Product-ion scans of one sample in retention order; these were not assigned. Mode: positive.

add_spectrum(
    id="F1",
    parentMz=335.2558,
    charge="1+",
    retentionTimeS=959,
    peak_list=[(335.255, 100), (323.219, 3), (303.230, 35), (303.138, 4), (281.065, 5), (253.906, 4), (241.143, 7), (203.953, 5), (193.082, 8), (181.064, 3), (171.139, 10), (165.053, 7), (151.036, 7), (147.119, 8), (95.083, 5), (90.978, 8), (67.053, 6), (57.068, 5)]
)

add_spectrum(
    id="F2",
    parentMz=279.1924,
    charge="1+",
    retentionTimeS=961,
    peak_list=[(279.192, 14), (214.913, 6), (202.871, 4), (172.859, 5), (169.916, 6), (149.135, 5), (149.022, 100), (121.099, 4), (111.078, 5), (109.064, 8), (97.100, 5), (97.061, 5), (95.085, 6), (95.047, 28), (83.083, 4), (69.071, 6), (61.084, 6), (57.069, 37)]
)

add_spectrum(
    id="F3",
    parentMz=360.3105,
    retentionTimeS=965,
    peak_list=[(360.311, 100), (343.149, 2), (342.301, 3), (329.182, 2), (328.225, 5), (325.239, 3), (312.072, 1), (311.255, 3), (296.257, 2), (283.259, 3), (283.224, 2), (196.141, 2), (195.139, 2), (187.136, 3), (173.097, 2), (163.069, 2), (153.088, 3), (60.079, 4)]
)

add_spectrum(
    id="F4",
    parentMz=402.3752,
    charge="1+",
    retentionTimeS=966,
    peak_list=[(402.372, 100), (384.367, 47), (384.244, 6), (344.260, 6), (332.027, 6), (303.192, 5), (297.262, 12), (283.263, 93), (282.273, 5), (240.079, 5), (235.085, 5), (204.038, 5), (185.100, 6), (150.095, 9), (119.053, 31), (103.022, 11), (67.051, 9), (62.989, 8)]
)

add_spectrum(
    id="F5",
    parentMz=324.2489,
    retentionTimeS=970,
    peak_list=[(308.741, 43), (307.217, 47), (292.986, 15), (292.959, 39), (292.916, 13), (292.861, 27), (292.198, 100), (292.000, 28), (291.739, 40), (291.127, 44), (289.210, 15), (289.184, 25), (280.222, 24), (279.160, 69), (259.931, 13), (245.188, 27), (169.158, 35), (60.079, 40)]
)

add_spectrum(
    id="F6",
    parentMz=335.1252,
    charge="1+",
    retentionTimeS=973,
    peak_list=[(335.123, 74), (303.229, 100), (239.133, 18), (225.116, 89), (224.976, 15), (207.131, 13), (197.150, 15), (195.121, 28), (193.083, 28), (189.102, 25), (179.067, 19), (165.051, 21), (107.071, 26), (87.980, 14), (81.073, 15), (79.054, 13), (69.068, 25), (57.070, 19)]
)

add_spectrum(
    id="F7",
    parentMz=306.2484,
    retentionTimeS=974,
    peak_list=[(306.248, 100), (297.026, 1), (289.274, 3), (289.227, 2), (289.150, 1), (275.839, 1), (275.113, 1), (274.898, 2), (274.193, 6), (274.145, 1), (274.116, 1), (274.089, 1), (273.944, 1), (267.266, 2), (253.221, 1), (129.089, 2), (121.029, 2), (60.079, 2)]
)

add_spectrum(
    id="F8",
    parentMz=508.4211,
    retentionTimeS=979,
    peak_list=[(508.418, 100), (498.247, 2), (491.843, 1), (491.387, 2), (490.381, 2), (489.928, 5), (477.236, 2), (476.366, 5), (476.228, 3), (476.197, 3), (473.124, 1), (455.388, 1), (442.809, 1), (426.950, 1), (324.261, 2), (275.194, 3), (244.226, 2), (60.080, 2)]
)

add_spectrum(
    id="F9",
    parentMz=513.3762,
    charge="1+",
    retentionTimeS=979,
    peak_list=[(513.372, 22), (482.424, 22), (481.459, 18), (469.203, 23), (467.373, 19), (456.274, 22), (442.268, 31), (427.486, 27), (409.208, 57), (352.276, 38), (264.073, 19), (237.148, 35), (184.091, 22), (143.089, 40), (103.059, 27), (87.982, 20), (73.064, 18), (60.080, 100)]
)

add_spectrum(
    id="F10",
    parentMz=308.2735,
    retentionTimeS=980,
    peak_list=[(308.273, 100), (291.252, 33), (291.200, 5), (277.212, 2), (276.919, 3), (276.233, 2), (276.195, 3), (276.109, 1), (273.219, 1), (262.952, 2), (249.111, 3), (245.187, 1), (244.912, 3), (240.964, 5), (235.125, 2), (151.097, 3), (127.109, 5), (89.060, 5)]
)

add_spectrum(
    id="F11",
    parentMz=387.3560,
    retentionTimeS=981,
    peak_list=[(380.890, 30), (377.769, 19), (371.334, 32), (370.129, 27), (369.354, 100), (369.321, 44), (369.243, 25), (356.203, 19), (355.889, 31), (355.267, 27), (355.190, 88), (354.998, 16), (323.221, 15), (313.294, 28), (313.251, 18), (289.174, 19), (99.080, 26), (60.079, 47)]
)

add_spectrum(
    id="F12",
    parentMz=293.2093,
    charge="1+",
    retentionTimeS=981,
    peak_list=[(293.210, 100), (275.241, 6), (260.970, 15), (251.045, 11), (228.920, 8), (180.021, 7), (176.081, 7), (163.055, 10), (163.037, 15), (149.021, 28), (135.041, 8), (133.098, 13), (109.025, 15), (103.074, 22), (91.018, 11), (84.957, 17), (69.031, 24), (57.070, 21)]
)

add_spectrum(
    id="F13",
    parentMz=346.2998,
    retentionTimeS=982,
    peak_list=[(346.296, 100), (329.268, 6), (329.214, 2), (329.152, 3), (328.272, 2), (315.191, 3), (314.919, 1), (297.245, 7), (283.223, 10), (280.234, 2), (279.232, 3), (269.206, 4), (153.092, 3), (100.075, 1), (99.077, 2), (95.084, 2), (88.113, 1), (60.080, 59)]
)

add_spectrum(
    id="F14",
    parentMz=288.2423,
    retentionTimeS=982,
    peak_list=[(272.180, 4), (271.226, 100), (271.141, 3), (270.252, 4), (270.218, 4), (257.149, 2), (256.995, 4), (253.217, 69), (253.087, 3), (239.192, 2), (235.207, 8), (223.980, 3), (217.192, 4), (200.171, 12), (199.169, 9), (111.116, 4), (57.068, 6), (55.052, 6)]
)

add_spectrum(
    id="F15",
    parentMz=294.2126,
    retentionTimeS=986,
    peak_list=[(294.212, 100), (278.950, 1), (277.250, 1), (277.209, 1), (263.021, 9), (262.914, 14), (262.175, 2), (262.084, 7), (261.977, 2), (261.910, 4), (253.220, 2), (242.191, 3), (226.948, 6), (193.000, 2), (57.068, 2)]
)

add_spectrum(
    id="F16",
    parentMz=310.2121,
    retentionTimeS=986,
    peak_list=[(310.208, 100), (294.738, 2), (293.891, 2), (293.259, 3), (293.225, 7), (293.207, 9), (292.222, 4), (292.198, 2), (279.231, 4), (278.966, 5), (278.245, 2), (277.915, 3), (269.280, 1), (237.153, 4), (181.086, 13), (135.044, 5), (130.922, 1), (123.117, 1)]
)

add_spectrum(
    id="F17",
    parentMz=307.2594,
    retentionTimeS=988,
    peak_list=[(307.261, 100), (291.252, 4), (290.240, 1), (289.953, 2), (289.244, 1), (289.210, 2), (271.203, 2), (205.163, 1), (90.972, 2)]
)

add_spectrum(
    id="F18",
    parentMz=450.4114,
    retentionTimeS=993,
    peak_list=[(450.411, 100), (448.430, 1), (442.253, 1), (437.030, 1), (434.776, 1), (433.292, 1), (419.247, 1), (419.176, 1), (419.113, 2), (418.266, 1), (418.245, 2), (405.244, 1), (404.993, 1), (403.901, 3), (383.317, 2), (265.133, 1), (221.071, 3), (60.078, 1)]
)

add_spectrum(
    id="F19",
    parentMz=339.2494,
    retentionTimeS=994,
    peak_list=[(339.250, 100), (325.129, 1), (323.253, 4), (308.169, 2), (307.222, 1), (307.170, 2), (307.129, 2), (305.192, 3), (297.301, 2), (291.004, 1), (289.209, 1), (279.223, 1), (238.218, 1), (234.902, 2), (226.083, 1), (112.999, 3), (99.063, 1), (60.051, 2)]
)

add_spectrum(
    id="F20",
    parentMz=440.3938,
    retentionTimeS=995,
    peak_list=[(423.371, 32), (423.325, 100), (422.415, 16), (422.342, 11), (409.240, 10), (409.092, 14), (408.933, 37), (408.068, 15), (394.938, 11), (384.260, 16), (368.296, 19), (213.124, 17), (196.941, 12), (150.995, 36), (147.079, 18), (102.033, 11), (99.114, 19), (60.081, 42)]
)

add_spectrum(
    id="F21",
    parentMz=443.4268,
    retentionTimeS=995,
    peak_list=[(430.181, 23), (427.398, 35), (427.344, 57), (426.380, 32), (425.300, 61), (411.214, 48), (411.151, 23), (394.026, 45), (388.331, 59), (380.193, 100), (356.334, 43), (347.317, 45), (324.322, 24), (307.260, 32), (286.155, 22), (221.081, 23), (195.090, 30), (185.126, 35)]
)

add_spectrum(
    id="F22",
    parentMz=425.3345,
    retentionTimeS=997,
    peak_list=[(418.343, 42), (416.776, 100), (407.881, 21), (407.316, 22), (393.749, 21), (393.240, 46), (392.937, 31), (380.210, 29), (369.319, 48), (369.284, 35), (369.156, 23), (366.064, 59), (351.268, 28), (325.653, 71), (312.706, 60), (173.021, 42), (155.123, 99), (60.078, 24)]
)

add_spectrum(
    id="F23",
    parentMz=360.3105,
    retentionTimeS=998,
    peak_list=[(344.258, 28), (344.222, 19), (344.169, 14), (343.239, 10), (342.884, 28), (329.255, 14), (328.229, 14), (328.172, 20), (311.260, 25), (297.278, 13), (287.174, 11), (283.224, 17), (281.247, 16), (269.224, 21), (163.068, 12), (80.046, 14), (61.085, 32), (60.080, 100)]
)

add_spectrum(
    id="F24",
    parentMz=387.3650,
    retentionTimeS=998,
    peak_list=[(387.365, 100), (371.322, 8), (370.316, 3), (369.356, 16), (369.300, 3), (369.225, 3), (355.341, 3), (355.272, 8), (355.235, 6), (355.174, 7), (351.287, 3), (341.033, 4), (323.259, 3), (323.229, 5), (301.268, 6), (298.304, 3), (163.077, 2), (147.061, 3)]
)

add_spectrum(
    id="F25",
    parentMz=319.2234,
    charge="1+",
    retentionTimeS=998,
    peak_list=[(319.225, 100), (301.138, 20), (270.207, 8), (257.004, 9), (256.101, 6), (255.175, 7), (254.919, 8), (254.870, 7), (193.083, 10), (188.914, 7), (185.018, 6), (165.124, 6), (121.098, 7), (97.098, 17), (96.999, 10), (95.084, 13), (82.072, 7), (75.043, 6)]
)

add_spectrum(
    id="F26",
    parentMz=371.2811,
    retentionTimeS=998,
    peak_list=[(356.681, 13), (355.282, 15), (355.070, 25), (353.256, 13), (340.242, 16), (339.330, 26), (339.268, 22), (339.192, 37), (335.213, 25), (315.269, 100), (307.155, 23), (306.979, 13), (306.121, 19), (297.256, 22), (185.121, 23), (118.975, 15), (73.045, 14), (60.080, 93)]
)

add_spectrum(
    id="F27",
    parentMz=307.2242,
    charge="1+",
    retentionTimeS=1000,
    peak_list=[(307.223, 100), (292.183, 3), (290.210, 12), (289.173, 11), (275.199, 9), (258.148, 5), (256.211, 12), (247.020, 9), (244.976, 10), (221.220, 4), (203.095, 10), (197.092, 15), (149.131, 14), (123.122, 5), (121.101, 6), (95.082, 9), (71.084, 32), (69.068, 10)]
)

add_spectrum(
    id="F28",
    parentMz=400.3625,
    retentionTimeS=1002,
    peak_list=[(383.326, 33), (383.276, 32), (383.147, 55), (369.358, 34), (369.282, 53), (369.242, 73), (369.210, 100), (369.116, 29), (368.266, 38), (368.212, 37), (367.662, 32), (352.103, 27), (350.966, 30), (327.269, 29), (250.255, 40), (159.046, 39), (148.986, 67), (60.079, 74)]
)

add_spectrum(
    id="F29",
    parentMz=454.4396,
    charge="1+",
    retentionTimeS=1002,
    peak_list=[(454.440, 100), (437.388, 12), (436.426, 13), (436.394, 22), (422.414, 14), (399.251, 11), (300.275, 11), (144.082, 17), (117.072, 16), (115.058, 15), (103.056, 14), (100.110, 15), (97.048, 16), (90.974, 15), (89.057, 13), (78.985, 17), (60.079, 13), (58.064, 14)]
)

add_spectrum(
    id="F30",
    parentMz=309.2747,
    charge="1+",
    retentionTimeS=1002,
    peak_list=[(309.274, 100), (277.208, 51), (276.996, 46), (263.188, 73), (240.261, 49), (233.996, 74), (212.210, 43), (183.146, 82), (167.081, 73), (137.112, 86), (137.040, 59), (107.049, 59), (91.054, 100), (85.065, 100), (81.032, 42), (71.087, 97), (57.070, 48), (55.052, 46)]
)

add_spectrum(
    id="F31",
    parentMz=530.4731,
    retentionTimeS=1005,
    peak_list=[(530.474, 100), (512.438, 1), (499.354, 2), (499.086, 2), (498.425, 3), (498.351, 2), (498.278, 2), (481.196, 3), (481.174, 2), (475.252, 2), (467.150, 2), (420.996, 1), (366.369, 1), (343.269, 2), (267.223, 2), (264.196, 2), (191.181, 4), (60.081, 1)]
)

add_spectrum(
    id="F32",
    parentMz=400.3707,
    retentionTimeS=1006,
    peak_list=[(400.371, 100), (383.216, 3), (369.355, 5), (369.283, 3), (369.226, 5), (369.162, 3), (368.215, 4), (365.300, 3), (355.150, 2), (351.040, 2), (347.250, 5), (328.238, 2), (327.191, 5), (323.227, 3), (300.209, 2), (151.077, 4), (133.071, 3), (60.081, 6)]
)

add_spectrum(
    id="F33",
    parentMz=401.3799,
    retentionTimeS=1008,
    peak_list=[(401.382, 100), (385.334, 2), (384.355, 3), (383.328, 3), (383.240, 2), (383.179, 3), (370.253, 2), (369.353, 15), (369.287, 5), (369.243, 10), (369.164, 2), (369.090, 2), (329.281, 2), (329.251, 2), (327.232, 3), (313.284, 3), (299.272, 3), (149.063, 2)]
)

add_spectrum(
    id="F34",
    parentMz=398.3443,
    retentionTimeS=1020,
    peak_list=[(398.343, 100), (381.292, 2), (375.261, 5), (367.262, 4), (367.222, 4), (367.040, 1), (366.292, 1), (366.248, 1), (365.902, 1), (342.258, 1), (341.254, 2), (336.083, 1), (334.933, 2), (307.228, 1), (121.009, 1), (99.080, 2), (81.067, 3), (60.080, 5)]
)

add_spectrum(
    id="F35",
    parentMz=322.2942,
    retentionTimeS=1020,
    peak_list=[(322.292, 100), (313.731, 1), (305.269, 49), (305.210, 3), (305.092, 2), (297.183, 2), (291.200, 2), (291.003, 4), (290.186, 2), (290.055, 2), (278.252, 3), (235.206, 5), (223.128, 3), (199.171, 2), (180.077, 3), (151.095, 1), (83.009, 3), (60.078, 6)]
)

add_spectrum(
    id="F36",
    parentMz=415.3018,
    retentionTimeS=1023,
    peak_list=[(415.303, 100), (399.828, 1), (398.757, 3), (397.325, 3), (397.276, 2), (387.292, 1), (384.184, 2), (383.927, 1), (383.217, 4), (383.188, 5), (368.877, 2), (365.981, 3), (357.242, 2), (346.317, 2), (337.234, 2), (335.224, 2), (334.334, 2), (60.080, 2)]
)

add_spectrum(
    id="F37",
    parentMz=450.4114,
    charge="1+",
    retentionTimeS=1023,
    peak_list=[(450.412, 100), (433.396, 4), (432.403, 42), (419.172, 3), (418.282, 3), (398.048, 3), (392.333, 12), (329.245, 4), (292.299, 3), (265.173, 5), (179.178, 3), (164.972, 3), (159.123, 2), (138.079, 3), (109.100, 3), (108.086, 2), (77.004, 4), (60.079, 13)]
)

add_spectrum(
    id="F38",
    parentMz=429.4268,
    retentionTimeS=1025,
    peak_list=[(414.312, 17), (413.023, 24), (412.023, 45), (398.278, 16), (397.410, 100), (397.236, 30), (383.059, 25), (374.346, 17), (365.205, 23), (360.320, 17), (341.348, 47), (310.136, 46), (221.078, 33), (215.068, 21), (173.094, 28), (121.029, 28), (60.079, 63), (58.065, 57)]
)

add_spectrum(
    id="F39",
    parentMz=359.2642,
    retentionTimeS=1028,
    peak_list=[(359.262, 100), (343.278, 2), (343.159, 4), (342.734, 3), (341.308, 4), (341.270, 4), (327.898, 3), (327.306, 4), (327.233, 12), (327.158, 3), (292.234, 2), (282.244, 1), (249.254, 1), (187.079, 2), (183.169, 2), (155.883, 4), (71.083, 2), (60.081, 5)]
)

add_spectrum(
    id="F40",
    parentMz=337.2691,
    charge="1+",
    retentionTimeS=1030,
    peak_list=[(337.267, 100), (305.240, 54), (293.266, 10), (282.271, 11), (275.095, 19), (255.127, 11), (254.867, 15), (221.205, 22), (200.933, 23), (161.064, 23), (152.101, 12), (151.095, 20), (139.038, 43), (99.059, 11), (95.047, 26), (90.061, 16), (85.104, 28), (56.965, 13)]
)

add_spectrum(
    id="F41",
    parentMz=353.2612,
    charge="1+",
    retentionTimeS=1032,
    peak_list=[(353.261, 100), (321.238, 20), (321.138, 20), (293.242, 20), (289.128, 25), (287.000, 24), (272.992, 40), (260.120, 20), (152.115, 21), (149.093, 15), (143.090, 14), (141.069, 14), (115.057, 31), (101.042, 50), (84.960, 59), (73.010, 16), (60.079, 16), (60.050, 16)]
)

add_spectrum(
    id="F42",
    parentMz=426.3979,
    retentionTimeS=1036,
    peak_list=[(409.378, 33), (409.336, 16), (395.408, 100), (393.794, 34), (370.272, 19), (363.092, 19), (361.132, 17), (359.250, 26), (358.345, 34), (353.316, 17), (339.340, 71), (337.329, 22), (314.273, 21), (313.288, 23), (241.152, 32), (240.148, 24), (239.148, 21), (58.065, 48)]
)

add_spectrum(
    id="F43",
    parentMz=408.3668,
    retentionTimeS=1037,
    peak_list=[(408.366, 100), (392.825, 2), (392.322, 3), (391.336, 2), (391.220, 1), (376.905, 1), (371.329, 2), (363.316, 4), (359.254, 3), (353.315, 4), (345.192, 1), (327.255, 2), (313.166, 1), (240.152, 4), (239.148, 9)]
)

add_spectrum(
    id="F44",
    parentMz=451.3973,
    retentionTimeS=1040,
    peak_list=[(441.667, 19), (434.296, 31), (433.332, 14), (433.311, 18), (432.399, 14), (422.809, 49), (420.310, 13), (420.089, 22), (419.278, 15), (387.059, 20), (377.253, 11), (283.177, 100), (275.153, 22), (203.107, 11), (133.086, 27), (89.057, 22), (60.080, 24), (56.054, 21)]
)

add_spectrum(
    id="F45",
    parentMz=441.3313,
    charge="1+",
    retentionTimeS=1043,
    peak_list=[(441.329, 100), (424.427, 70), (423.351, 42), (409.329, 46), (409.307, 55), (393.016, 45), (385.269, 52), (385.239, 50), (200.083, 51), (131.070, 90), (130.068, 43), (118.069, 57), (115.057, 56), (114.982, 51), (103.056, 47), (99.064, 48), (71.084, 85), (57.071, 51)]
)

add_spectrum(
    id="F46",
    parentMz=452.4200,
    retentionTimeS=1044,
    peak_list=[(452.422, 100), (435.336, 1), (435.295, 2), (435.070, 1), (434.304, 1), (427.872, 1), (425.291, 2), (421.143, 1), (420.324, 2), (420.233, 2), (420.083, 1), (417.301, 2), (408.348, 1), (389.162, 2), (309.222, 1), (240.151, 1), (239.153, 3), (121.096, 2)]
)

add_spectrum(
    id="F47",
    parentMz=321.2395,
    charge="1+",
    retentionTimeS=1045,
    peak_list=[(321.242, 100), (308.680, 4), (307.135, 3), (289.213, 12), (247.129, 4), (207.170, 8), (183.065, 2), (163.076, 2), (163.039, 34), (153.141, 4), (147.120, 13), (125.021, 3), (119.087, 11), (115.037, 17), (85.062, 13), (83.008, 15), (57.068, 6), (53.000, 10)]
)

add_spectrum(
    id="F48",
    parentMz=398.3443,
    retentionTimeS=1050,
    peak_list=[(398.346, 100), (381.338, 2), (367.210, 2), (366.264, 2), (366.218, 1), (353.244, 1), (340.347, 1), (233.225, 1), (145.888, 1), (100.110, 2), (87.101, 3), (87.041, 1), (60.081, 2)]
)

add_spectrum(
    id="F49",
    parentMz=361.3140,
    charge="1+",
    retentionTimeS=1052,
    peak_list=[(343.300, 14), (329.245, 12), (311.274, 21), (297.256, 10), (227.183, 9), (174.068, 14), (163.147, 9), (157.104, 7), (133.067, 7), (131.053, 37), (129.072, 8), (127.058, 6), (115.056, 26), (107.016, 9), (91.020, 100), (85.098, 7), (83.085, 10), (78.982, 6)]
)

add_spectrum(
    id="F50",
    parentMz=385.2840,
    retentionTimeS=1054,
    peak_list=[(385.280, 100), (367.387, 2), (367.300, 1), (354.323, 2), (354.178, 1), (353.357, 4), (353.242, 11), (353.187, 2), (353.159, 2), (353.104, 1), (347.293, 2), (330.280, 1), (329.287, 8), (321.965, 1), (311.235, 1), (297.294, 1), (249.258, 1), (71.084, 1)]
)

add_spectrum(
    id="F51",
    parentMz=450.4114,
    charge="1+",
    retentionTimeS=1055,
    peak_list=[(450.411, 100), (432.400, 29), (427.212, 6), (405.120, 4), (392.332, 24), (387.306, 4), (387.104, 4), (371.283, 4), (354.092, 4), (278.057, 5), (274.073, 4), (179.910, 4), (178.992, 5), (141.126, 5), (97.100, 4), (95.084, 5), (81.069, 5), (72.089, 4)]
)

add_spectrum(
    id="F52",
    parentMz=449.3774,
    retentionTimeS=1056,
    peak_list=[(449.379, 100), (433.823, 2), (433.290, 3), (431.107, 2), (418.140, 8), (417.334, 3), (417.242, 10), (417.182, 3), (417.140, 26), (417.091, 3), (416.144, 6), (386.308, 3), (385.114, 8), (377.323, 2), (373.338, 2), (259.174, 4), (127.109, 3), (60.082, 4)]
)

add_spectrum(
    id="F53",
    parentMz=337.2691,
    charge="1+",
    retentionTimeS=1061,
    peak_list=[(337.266, 100), (335.345, 26), (321.135, 36), (305.242, 96), (305.108, 40), (303.263, 34), (302.291, 64), (277.232, 37), (249.134, 91), (207.209, 55), (197.131, 40), (184.907, 26), (170.152, 73), (164.873, 57), (157.136, 31), (140.077, 35), (84.960, 58), (71.084, 63)]
)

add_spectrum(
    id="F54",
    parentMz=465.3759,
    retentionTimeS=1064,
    peak_list=[(465.380, 100), (456.282, 3), (448.335, 2), (448.105, 2), (447.332, 15), (433.289, 3), (433.225, 9), (433.188, 6), (433.138, 3), (430.080, 3), (408.256, 2), (403.156, 1), (402.169, 2), (401.166, 17), (388.332, 2), (369.140, 2), (283.178, 9), (133.086, 2)]
)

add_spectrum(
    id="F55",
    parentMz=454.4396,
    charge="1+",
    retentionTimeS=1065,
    peak_list=[(454.442, 100), (436.397, 8), (423.317, 14), (423.288, 10), (422.338, 10), (422.307, 12), (398.389, 9), (398.280, 10), (375.248, 10), (281.262, 8), (193.038, 8), (144.084, 38), (132.083, 8), (128.028, 9), (101.041, 10), (97.045, 13), (89.062, 11), (57.068, 16)]
)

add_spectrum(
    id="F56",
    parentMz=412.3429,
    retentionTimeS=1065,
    peak_list=[(395.316, 33), (381.405, 24), (381.128, 24), (380.721, 34), (380.211, 39), (380.163, 100), (380.113, 30), (369.254, 29), (368.318, 40), (356.344, 51), (355.344, 23), (348.966, 27), (335.301, 43), (312.339, 23), (300.284, 56), (297.140, 27), (139.144, 74), (130.155, 50)]
)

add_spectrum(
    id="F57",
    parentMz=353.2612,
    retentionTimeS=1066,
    peak_list=[(353.262, 100), (347.196, 2), (337.253, 2), (337.175, 1), (335.293, 2), (335.173, 1), (323.001, 1), (321.242, 4), (321.149, 30), (321.087, 2), (320.753, 1), (305.012, 4), (297.278, 1), (275.171, 2), (265.044, 1), (195.121, 1), (84.960, 1)]
)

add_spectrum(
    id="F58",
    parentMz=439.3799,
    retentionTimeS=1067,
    peak_list=[(439.383, 100), (424.243, 2), (423.821, 2), (422.354, 9), (421.344, 1), (421.289, 2), (421.220, 1), (408.280, 1), (407.365, 2), (407.248, 3), (407.188, 1), (397.295, 3), (381.240, 1), (313.172, 1), (240.149, 5), (239.147, 3), (171.085, 1), (89.056, 2)]
)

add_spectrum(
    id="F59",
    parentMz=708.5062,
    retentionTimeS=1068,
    peak_list=[(708.504, 100), (704.980, 1), (700.226, 1), (693.429, 3), (693.117, 4), (692.376, 1), (691.937, 1), (691.462, 1), (690.651, 1), (677.280, 1), (673.443, 1), (664.158, 1), (663.450, 1), (607.221, 1), (551.313, 1), (480.770, 3), (427.310, 2)]
)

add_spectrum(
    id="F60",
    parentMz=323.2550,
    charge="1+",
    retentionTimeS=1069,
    peak_list=[(323.251, 52), (305.975, 4), (291.228, 16), (279.026, 11), (221.960, 12), (212.100, 5), (181.939, 22), (164.872, 16), (153.090, 12), (151.069, 16), (125.022, 14), (112.989, 3), (83.048, 2), (83.008, 100), (81.072, 26), (69.068, 9), (55.059, 3)]
)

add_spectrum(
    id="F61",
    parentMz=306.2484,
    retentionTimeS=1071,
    peak_list=[(306.250, 100), (290.751, 3), (290.045, 3), (289.276, 10), (287.875, 2), (283.299, 1), (277.222, 3), (274.934, 1), (274.704, 3), (274.089, 3), (273.995, 1), (273.913, 1), (257.207, 2), (107.066, 4), (60.079, 4)]
)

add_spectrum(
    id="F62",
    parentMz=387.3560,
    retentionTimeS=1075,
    peak_list=[(372.284, 16), (371.311, 100), (370.142, 35), (369.353, 88), (369.188, 18), (369.140, 45), (356.033, 30), (356.012, 26), (355.921, 17), (355.249, 90), (355.190, 26), (355.157, 24), (355.089, 29), (354.795, 15), (323.222, 45), (313.292, 49), (246.142, 19), (210.112, 22)]
)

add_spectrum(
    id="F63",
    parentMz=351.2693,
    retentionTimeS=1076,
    peak_list=[(335.199, 35), (334.300, 61), (320.260, 100), (320.047, 79), (319.229, 63), (319.144, 56), (319.017, 53), (318.960, 52), (318.936, 46), (318.915, 37), (318.887, 57), (304.063, 36), (303.220, 37), (286.892, 48), (237.111, 70), (152.098, 78), (151.098, 43), (148.049, 40)]
)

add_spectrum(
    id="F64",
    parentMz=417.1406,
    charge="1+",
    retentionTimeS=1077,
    peak_list=[(399.227, 5), (383.171, 5), (371.229, 23), (365.825, 4), (354.088, 6), (353.216, 8), (353.162, 20), (353.086, 42), (345.730, 4), (343.284, 4), (339.196, 4), (339.147, 5), (329.896, 4), (321.221, 5), (321.137, 100), (307.248, 5), (140.923, 4), (60.080, 9)]
)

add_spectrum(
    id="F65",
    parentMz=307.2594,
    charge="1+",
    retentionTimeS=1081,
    peak_list=[(292.932, 39), (275.155, 80), (261.104, 69), (256.912, 100), (242.990, 69), (242.923, 84), (242.113, 70), (214.969, 26), (212.964, 33), (204.974, 29), (203.058, 38), (181.898, 59), (132.998, 43), (121.023, 66), (86.103, 49), (84.958, 28), (73.063, 27), (67.055, 89)]
)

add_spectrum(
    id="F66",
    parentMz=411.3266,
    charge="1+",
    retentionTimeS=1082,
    peak_list=[(337.252, 86), (332.959, 26), (328.887, 42), (299.274, 26), (299.205, 48), (281.701, 47), (281.261, 100), (243.105, 26), (209.176, 36), (203.085, 50), (193.024, 25), (186.923, 26), (145.105, 56), (129.049, 49), (109.099, 25), (103.059, 51), (97.044, 39), (87.029, 34)]
)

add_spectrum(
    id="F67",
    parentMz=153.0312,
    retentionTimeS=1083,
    peak_list=[(153.030, 100), (135.023, 23), (121.844, 3), (121.074, 2), (121.043, 32), (121.002, 10), (120.979, 76), (104.959, 6), (88.951, 23)]
)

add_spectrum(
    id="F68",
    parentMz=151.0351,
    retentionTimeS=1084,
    peak_list=[(151.036, 100), (134.944, 10), (133.024, 93), (132.973, 4), (132.958, 14), (120.986, 4), (120.948, 4), (119.958, 15), (118.982, 51), (116.984, 5), (105.001, 5), (103.949, 6), (103.015, 17), (101.006, 8), (88.978, 10), (86.962, 23), (85.962, 8), (84.958, 6)]
)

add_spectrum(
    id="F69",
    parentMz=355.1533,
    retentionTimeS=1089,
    peak_list=[(355.153, 100), (345.995, 3), (345.730, 6), (339.874, 3), (337.785, 2), (336.918, 4), (334.932, 2), (323.874, 2), (323.145, 4), (322.960, 4), (322.916, 5), (322.900, 5), (313.237, 3), (311.160, 2), (309.007, 3), (304.925, 4), (290.925, 4), (109.061, 6)]
)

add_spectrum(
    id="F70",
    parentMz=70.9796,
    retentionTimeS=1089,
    peak_list=[(71.049, 100), (70.980, 42), (70.941, 5)]
)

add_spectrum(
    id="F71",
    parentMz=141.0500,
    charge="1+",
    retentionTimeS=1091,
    peak_list=[(122.944, 7), (113.030, 5), (109.023, 70), (108.976, 11), (108.926, 5), (107.008, 3), (103.936, 2), (97.084, 2), (89.019, 20), (84.960, 6), (82.961, 11), (81.065, 7), (79.013, 100), (76.998, 39), (74.928, 5), (64.937, 5), (59.005, 3)]
)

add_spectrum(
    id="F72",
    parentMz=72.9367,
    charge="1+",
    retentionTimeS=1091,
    peak_list=[(72.937, 100), (58.039, 16), (55.934, 4), (55.258, 1)]
)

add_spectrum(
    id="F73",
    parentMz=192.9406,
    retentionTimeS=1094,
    peak_list=[(192.939, 100), (179.031, 8), (176.981, 17), (176.036, 8), (175.152, 16), (175.045, 18), (174.999, 9), (172.931, 7), (170.106, 8), (161.020, 81), (160.986, 42), (160.952, 9), (153.926, 7), (151.033, 6), (148.953, 8), (128.955, 13), (127.957, 7), (89.027, 14)]
)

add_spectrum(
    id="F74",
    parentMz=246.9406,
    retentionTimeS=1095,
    peak_list=[(246.937, 26), (232.921, 3), (229.014, 13), (224.141, 11), (215.926, 5), (214.996, 25), (214.955, 13), (214.916, 100), (211.003, 14), (202.984, 4), (196.993, 3), (196.955, 4), (189.019, 7), (182.996, 7), (182.967, 9), (172.859, 4), (170.922, 3), (140.909, 4)]
)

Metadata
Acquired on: 6545 Q-TOF LC/MS
Run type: blank
Study: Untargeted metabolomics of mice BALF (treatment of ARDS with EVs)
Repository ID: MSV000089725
